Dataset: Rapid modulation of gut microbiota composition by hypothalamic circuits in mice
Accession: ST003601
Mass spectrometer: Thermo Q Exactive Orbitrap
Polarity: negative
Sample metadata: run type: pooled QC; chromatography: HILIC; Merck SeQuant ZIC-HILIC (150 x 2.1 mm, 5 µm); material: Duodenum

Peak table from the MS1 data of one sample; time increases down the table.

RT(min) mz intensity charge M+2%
6.62 762.511 5.2e5 - -
6.62 790.541 4.2e5 1 14
6.62 764.526 3.1e5 1 -
6.62 94.973 4.3e4 - -
6.68 885.551 4.9e5 1 14
6.68 151.027 4.7e5 - -
6.73 740.524 8.2e5 1 -
6.73 857.521 2.1e5 - -
6.73 111.010 3.9e4 - -
6.73 90.985 2.9e4 - -
6.79 714.509 7.5e5 1 -
6.79 80.966 7.0e5 - -
6.79 139.008 5.7e5 - -
6.79 302.599 9.6e4 - -
6.90 859.536 1.6e5 - -
6.95 271.127 1.6e5 - -
6.95 79.957 8.2e4 - -
6.95 129.076 7.8e4 - -
7.01 128.825 5.4e5 - -
7.01 91.991 3.9e5 - -
7.01 513.967 3.5e5 - -
7.01 514.593 3.3e5 - -
7.01 79.955 7.9e4 - -
7.01 79.953 6.1e4 - -
7.06 287.612 4.8e5 - -
7.06 496.271 2.5e5 - -
7.12 706.313 7.8e5 1 -
7.12 723.982 3.0e5 - -
7.12 91.027 2.0e5 - -
7.12 433.236 8.5e4 - -
7.17 134.866 8.2e5 - -
7.17 409.236 1.9e5 - -
7.17 182.996 1.4e5 - -
7.17 224.060 5.5e4 - -
7.22 68.996 9.1e5 - -
7.22 144.993 5.2e5 - -
7.22 328.224 4.0e5 - -
7.22 136.864 3.9e5 - -
7.22 162.984 2.6e5 - -
7.22 133.010 1.7e5 - -
7.22 365.037 1.6e5 - -
7.22 279.036 1.4e5 - -
7.22 124.956 1.3e5 - -
7.22 129.057 1.3e5 - -
7.22 131.073 1.0e5 - -
7.22 183.005 9.7e4 - -
7.22 437.267 9.5e4 - -
7.22 171.079 8.0e4 - -
7.22 255.012 5.6e4 - -
7.22 132.974 4.0e4 - -
7.28 220.767 7.4e5 - -
7.28 221.031 5.6e5 - -
7.28 71.014 4.3e5 - -
7.28 834.529 4.2e5 - -
7.28 84.991 3.4e5 - -
7.28 113.990 2.9e5 - -
7.28 166.995 2.8e5 - -
7.28 182.982 2.6e5 - -
7.28 541.264 2.2e5 - -
7.28 182.981 1.7e5 - -
7.28 100.013 1.3e5 - -
7.28 418.027 1.3e5 - -
7.28 137.026 9.6e4 - -
7.28 133.009 8.2e4 - -
7.28 115.041 6.5e4 - -
7.28 150.993 5.7e4 - -
7.28 136.016 4.6e4 - -
7.33 126.924 6.7e5 - -
7.33 254.933 6.2e5 - -
7.33 124.926 6.1e5 - -
7.33 252.935 5.9e5 - -
7.33 178.978 5.1e5 - -
7.33 144.925 2.6e5 - -
7.33 226.762 2.6e5 - -
7.33 182.998 2.2e5 - -
7.33 289.617 2.2e5 - -
7.33 214.058 2.0e5 - -
7.33 241.980 1.7e5 - -
7.33 430.011 1.5e5 - -
7.33 96.010 1.3e5 - -
7.33 326.209 1.1e5 - -
7.33 192.024 1.0e5 - -
7.33 812.542 9.2e4 - -
7.33 232.932 7.6e4 - -
7.33 162.032 3.9e4 - -
7.39 128.037 7.2e5 - -
7.39 330.069 6.3e5 - -
7.39 149.047 5.5e5 - -
7.39 160.045 5.3e5 - -
7.39 277.156 4.6e5 - -
7.39 459.100 3.7e5 - -
7.39 441.090 3.2e5 - -
7.39 147.031 2.5e5 - -
7.39 425.277 2.3e5 - -
7.39 73.030 2.1e5 - -
7.39 305.046 1.9e5 - -
7.39 249.007 1.7e5 - -
7.39 300.009 1.6e5 - -
7.39 279.233 1.6e5 - -
7.39 399.275 1.4e5 - -
